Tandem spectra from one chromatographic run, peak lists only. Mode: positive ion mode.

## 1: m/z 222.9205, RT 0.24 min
84.961/515
112.923/296
118.922/404
130.889/249
130.934/153
136.931/999
138.916/73
148.899/154
148.945/80
154.942/360
160.905/147
164.922/477
172.953/154
174.879/185
176.887/689
178.873/81
182.904/135
192.881/757
194.877/175
194.912/152
196.868/92
204.902/172
210.847/70
210.892/530
212.882/123
212.924/253
214.950/72
220.876/121

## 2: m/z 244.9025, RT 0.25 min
84.961/999
110.976/137
130.890/344
148.899/279
156.981/322
158.904/145
158.928/81
160.908/227
160.959/82
163.971/109
176.901/252
192.881/212
193.003/101
194.869/99
194.913/289
196.868/138
204.895/218
210.845/333
212.842/90
212.880/102
212.924/159
220.876/134
222.906/229
228.855/267
228.903/102
230.889/112
230.937/140
240.921/138

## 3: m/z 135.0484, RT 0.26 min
88.914/50
102.927/104
102.956/37
118.921/999
119.040/50
119.921/92
123.960/48

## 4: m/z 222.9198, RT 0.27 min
84.962/261
100.992/46
112.925/69
118.921/477
128.986/43
130.890/67
130.933/71
136.932/999
138.914/78
138.968/64
140.924/50
154.909/57
154.943/482
156.976/50
160.909/63
172.953/161
174.879/102
176.886/249
182.903/175
192.882/396
194.874/47
194.916/103
196.869/49
210.847/39
210.892/230
212.927/63
214.877/58
220.873/48

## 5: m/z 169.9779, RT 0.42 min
84.961/999
85.966/64
86.959/124
87.940/105
88.954/138
94.982/58
96.944/52
105.950/229
110.974/155
112.922/115
112.991/54
114.954/172
118.922/190
119.973/84
123.961/119
124.971/68
130.935/115
132.964/157
136.931/156
137.983/54
141.972/213
150.974/206
159.979/51

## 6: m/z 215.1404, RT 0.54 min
84.961/999
88.954/70
102.972/61
110.967/39
112.922/119
116.072/174
118.921/50
125.005/47
125.986/110
128.071/40
129.978/48
130.888/75
130.934/131
131.930/60
132.969/100
136.927/159
137.986/57
139.979/43
140.918/150
141.973/47
144.000/44
154.944/85
155.048/51
158.928/191
176.940/55
192.884/93
210.891/44

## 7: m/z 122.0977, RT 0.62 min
77.041/526
78.043/36
79.056/275
80.059/43
95.051/122
96.053/32
102.046/15
103.056/746
104.059/84
105.046/287
105.071/999
106.052/13
106.073/167

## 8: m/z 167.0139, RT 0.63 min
83.954/58
84.961/999
85.965/32
92.961/51
101.965/90
102.969/64
110.970/96
114.957/24
119.973/150
120.083/61
128.979/132
132.968/50
137.986/227
141.971/46

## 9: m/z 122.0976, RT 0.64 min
77.040/603
78.045/45
79.056/364
80.059/34
95.050/131
96.055/10
102.048/18
103.055/769
104.059/95
105.046/370
105.071/999
106.049/30
106.074/146

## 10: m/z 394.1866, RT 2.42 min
86.098/127
97.078/53
114.104/404
115.108/34
131.132/108
141.116/31
149.996/135
151.994/41
156.114/105
168.007/311
170.003/87
180.007/98
182.004/23
185.165/40
202.193/52
218.059/81
227.189/95
236.070/848
237.073/56
238.067/295
239.075/27
244.214/999
245.218/131
254.200/29
300.204/79
335.134/34
352.162/26
394.186/493

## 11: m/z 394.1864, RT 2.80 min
86.098/82
97.078/22
114.104/290
115.107/24
122.001/59
131.130/40
141.115/19
149.997/64
156.114/116
162.071/51
168.007/168
170.004/57
180.007/34
185.167/46
190.064/109
192.061/32
202.194/53
227.188/103
236.069/414
237.073/46
238.066/114
244.214/999
245.218/107
320.186/44
335.138/22
348.182/37
352.165/19
394.186/340

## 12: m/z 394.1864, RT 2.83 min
86.098/103
114.104/297
115.107/23
122.002/79
123.999/23
131.130/36
141.114/22
149.996/56
156.114/145
162.070/37
168.007/167
170.005/41
180.007/46
185.165/31
190.064/115
192.062/32
202.193/42
218.060/31
227.187/106
236.070/439
237.073/45
238.067/138
244.214/999
245.217/124
320.187/38
335.140/30
348.179/28
394.186/328

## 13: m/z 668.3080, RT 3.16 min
110.074/150
199.110/324
201.126/285
227.105/999
228.105/174
229.120/208
230.121/97
243.141/59
271.102/235
272.105/67
340.191/411
341.189/89
385.135/163
425.275/60
443.155/191
444.160/75
494.205/99
522.199/97
554.252/494
554.754/270
555.251/87
558.168/95
559.185/62
622.027/314
637.223/147
655.231/761
656.237/339
657.226/57

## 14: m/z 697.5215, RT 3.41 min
100.114/27
209.166/43
210.149/55
227.182/37
228.158/21
245.183/20
326.284/28
336.226/21
343.308/33
453.343/42
454.345/21
471.351/45
472.370/21
679.509/65
680.513/29
697.520/999

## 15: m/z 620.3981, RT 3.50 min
125.993/41
204.973/34
269.940/34
274.936/29
289.945/59
291.936/35
311.951/40
331.956/92
349.966/27
351.960/58
352.941/31
353.955/35
373.966/35
391.972/29
393.972/143
395.969/32
413.978/125
415.974/162
416.960/27
455.988/135
457.984/47
475.995/151
477.990/364
478.991/47
540.007/999
541.012/102
558.018/283
559.019/40

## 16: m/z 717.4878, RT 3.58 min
715.364/16
715.481/37
717.489/999

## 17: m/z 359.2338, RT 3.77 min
100.113/14
166.161/22
196.107/14
209.167/19
224.153/17
228.139/51
237.144/125
246.147/25
259.143/19
270.170/14
278.185/24
279.174/20
287.192/18
290.121/15
309.708/18
314.208/26
318.711/26
323.214/51
323.713/34
332.219/135
332.720/66
341.223/317
341.727/93
342.227/21
350.228/539
350.731/187
351.233/43
359.234/999

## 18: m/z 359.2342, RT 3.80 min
109.065/48
166.157/44
237.145/81
243.149/49
246.151/74
259.146/45
287.198/46
308.129/48
309.203/43
323.220/43
323.715/78
332.219/209
332.719/70
341.225/188
341.722/163
342.223/79
350.230/508
350.730/188
359.233/999

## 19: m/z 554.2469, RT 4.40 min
148.004/63
209.075/34
211.094/48
249.111/34
484.246/85
500.217/33
502.262/52
518.246/34
520.266/98
536.237/99
538.296/79
554.247/999

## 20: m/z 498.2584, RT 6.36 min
123.042/34
124.938/95
137.060/80
167.980/358
185.990/116
196.077/27
367.182/32
437.204/999
438.208/208
439.213/51
455.217/76
498.256/532

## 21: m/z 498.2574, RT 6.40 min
86.099/34
104.108/237
123.041/42
124.998/51
132.986/30
179.102/41
184.074/999
185.076/42
197.082/35
209.079/76
253.103/27
258.112/33
313.270/71
437.201/92
478.320/27
496.343/214

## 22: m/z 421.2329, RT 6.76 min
123.040/70
137.060/57
146.983/321
166.063/55
203.047/136
221.055/303
321.145/999
322.146/62
419.181/359
421.232/899

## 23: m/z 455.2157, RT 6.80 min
123.043/38
124.940/258
142.948/87
195.103/26
197.084/31
198.976/39
437.203/999
438.207/296
439.213/42
455.216/387

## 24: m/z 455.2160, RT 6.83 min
123.044/74
123.081/66
124.939/315
197.081/86
198.974/111
237.111/83
437.206/999
438.210/113
455.218/385

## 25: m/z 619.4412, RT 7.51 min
125.993/48
256.822/35
269.939/52
287.952/32
289.941/57
292.922/47
311.951/47
329.956/37
331.954/117
349.966/44
351.960/60
353.959/57
393.971/202
395.971/43
411.985/33
413.980/163
415.976/121
455.984/144
457.985/58
475.993/204
477.991/359
478.997/49
540.006/986
541.009/101
558.018/266
559.019/41
602.026/50
619.440/999

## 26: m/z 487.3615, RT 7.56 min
80.949/25
123.041/8
137.058/8
138.907/18
193.083/9
195.102/9
198.862/10
217.043/8
254.825/14
256.824/14
263.047/79
319.111/129
320.113/31
375.172/174
376.178/34
431.231/11
487.362/999

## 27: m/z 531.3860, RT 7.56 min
80.951/87
155.071/44
167.108/39
193.084/41
295.151/34
375.174/48
471.272/50
489.296/120
531.387/999

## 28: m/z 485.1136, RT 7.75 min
123.042/163
179.070/66
181.084/74
196.864/67
209.083/80
228.234/73
237.113/90
254.826/53
309.133/86
311.143/66
313.119/62
347.195/113
465.236/56
485.112/999

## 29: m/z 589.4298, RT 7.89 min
80.948/90
123.045/101
123.081/44
137.057/80
175.033/68
177.089/57
179.070/59
181.084/68
182.897/43
193.124/45
209.081/45
267.114/41
359.210/40
503.310/59
587.283/40
589.429/999

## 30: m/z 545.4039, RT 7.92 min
137.060/38
196.863/40
197.079/29
209.076/44
277.140/28
545.404/999

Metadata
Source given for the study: fish gut microbiome
Instrument: maXis
This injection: method: maXis LC-MS/MS; material: gut microbiome culture with seaweed
Title: Seaweed Digestion Cultures
